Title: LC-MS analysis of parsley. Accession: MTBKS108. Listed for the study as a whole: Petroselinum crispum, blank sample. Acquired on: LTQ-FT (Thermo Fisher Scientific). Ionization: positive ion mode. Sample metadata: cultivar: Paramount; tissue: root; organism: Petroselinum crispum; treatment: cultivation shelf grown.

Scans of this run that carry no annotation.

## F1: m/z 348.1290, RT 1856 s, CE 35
169.0049 | 1000 / 180.0309 | 132 / 185.8723 | 12 / 202.2522 | 11 / 230.0744 | 10 / 260.1099 | 11 / 302.1082 | 18 / 312.2314 | 13 / 312.9633 | 61 / 319.9479 | 11 / 330.2390 | 187 / 330.9892 | 330 / 339.3217 | 21

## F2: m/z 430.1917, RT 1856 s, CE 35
162.8775 | 21 / 236.9207 | 16 / 302.0992 | 37 / 320.2775 | 19 / 320.9508 | 194 / 322.0659 | 79 / 338.1553 | 54 / 338.9648 | 383 / 340.0161 | 155 / 349.0571 | 18 / 385.0679 | 1000 / 412.3359 | 40 / 413.1515 | 41 / 414.0865 | 11

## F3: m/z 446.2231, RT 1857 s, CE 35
135.0065 | 271 / 135.9765 | 236 / 267.8111 | 43 / 285.1498 | 31 / 296.7316 | 76 / 297.6862 | 179 / 301.1458 | 352 / 318.1725 | 1000 / 331.3458 | 27 / 341.2256 | 29 / 353.9288 | 29 / 356.1926 | 85 / 372.3282 | 106 / 385.4057 | 37 / 395.1162 | 48 / 403.3131 | 66 / 409.7336 | 33 / 429.1974 | 274 / 430.0881 | 93 / 432.3617 | 54 / 436.9280 | 33 / 438.1593 | 29

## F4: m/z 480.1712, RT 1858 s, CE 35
231.0823 | 84 / 247.9651 | 110 / 291.2470 | 98 / 341.2587 | 133 / 348.1714 | 98 / 349.3507 | 147 / 351.3334 | 181 / 373.2198 | 104 / 391.9073 | 181 / 395.2196 | 338 / 419.3221 | 55 / 444.3087 | 133 / 445.1515 | 108 / 458.2312 | 98 / 462.0738 | 1000 / 463.3416 | 126

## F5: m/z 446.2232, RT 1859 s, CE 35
135.0068 | 561 / 136.0315 | 338 / 141.0485 | 39 / 210.1301 | 22 / 301.2227 | 108 / 315.2858 | 24 / 317.1204 | 59 / 318.1648 | 1000 / 341.1768 | 58 / 372.2502 | 223 / 381.6866 | 29 / 393.1836 | 49 / 396.3552 | 24 / 402.7629 | 73 / 405.4420 | 22 / 411.1786 | 22 / 429.3812 | 288 / 430.2507 | 29 / 440.1541 | 17

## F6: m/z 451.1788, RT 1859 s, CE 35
157.1017 | 31 / 275.1264 | 69 / 285.1222 | 11 / 317.1298 | 97 / 319.2315 | 1000 / 320.2116 | 56 / 361.2357 | 57 / 389.3539 | 27 / 407.2811 | 12 / 421.2990 | 19 / 433.0268 | 31

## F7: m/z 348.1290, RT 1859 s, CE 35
124.8590 | 12 / 168.9207 | 1000 / 179.9787 | 92 / 216.9913 | 13 / 219.2054 | 17 / 234.2977 | 11 / 249.0351 | 11 / 301.9790 | 20 / 313.0811 | 58 / 316.2465 | 18 / 318.1146 | 10 / 330.0891 | 68 / 330.8919 | 506 / 339.1399 | 20 / 339.7499 | 13

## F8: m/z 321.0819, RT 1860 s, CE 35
122.8945 | 44 / 126.9641 | 214 / 141.0806 | 31 / 145.0197 | 404 / 159.2017 | 116 / 162.9122 | 961 / 173.9227 | 34 / 177.0281 | 44 / 200.0829 | 31 / 218.8997 | 50 / 226.9875 | 65 / 233.0854 | 41 / 273.2874 | 65 / 274.9578 | 41 / 278.0916 | 34 / 280.0275 | 57 / 284.8725 | 178 / 302.2701 | 83 / 303.1076 | 1000 / 304.2122 | 44 / 305.2747 | 70 / 311.7232 | 196

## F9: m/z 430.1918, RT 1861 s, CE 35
145.0270 | 17 / 162.8914 | 67 / 236.9087 | 51 / 253.9963 | 10 / 302.8300 | 55 / 320.1842 | 94 / 320.9905 | 609 / 338.2812 | 114 / 339.0155 | 1000 / 356.2294 | 13 / 384.0854 | 30 / 391.3548 | 11 / 411.3655 | 16 / 412.3151 | 54 / 412.9306 | 70

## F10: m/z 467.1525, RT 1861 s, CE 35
220.1818 | 175 / 287.9897 | 335 / 305.7853 | 156 / 339.1780 | 231 / 386.1990 | 228 / 422.1631 | 281 / 427.2521 | 369 / 450.2213 | 1000

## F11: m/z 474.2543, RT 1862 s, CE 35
135.0371 | 126 / 135.9832 | 225 / 137.1751 | 32 / 144.0478 | 21 / 178.1893 | 18 / 178.8802 | 27 / 181.9708 | 72 / 295.1640 | 27 / 308.1736 | 38 / 329.2062 | 608 / 331.1613 | 23 / 347.2626 | 151 / 372.3946 | 27 / 387.4149 | 58 / 388.3400 | 28 / 431.4109 | 17 / 432.3376 | 26 / 440.4091 | 26 / 442.8421 | 24 / 455.3099 | 23 / 458.1717 | 1000 / 468.3907 | 23

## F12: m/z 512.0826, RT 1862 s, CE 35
235.0881 | 61 / 244.0999 | 75 / 304.2982 | 61 / 305.1509 | 56 / 308.2428 | 85 / 311.3729 | 94 / 322.3089 | 52 / 335.8688 | 51 / 375.7200 | 75 / 424.1116 | 56 / 447.8483 | 253 / 455.0613 | 140 / 466.0436 | 1000 / 475.8618 | 80 / 494.2454 | 183 / 502.9127 | 86
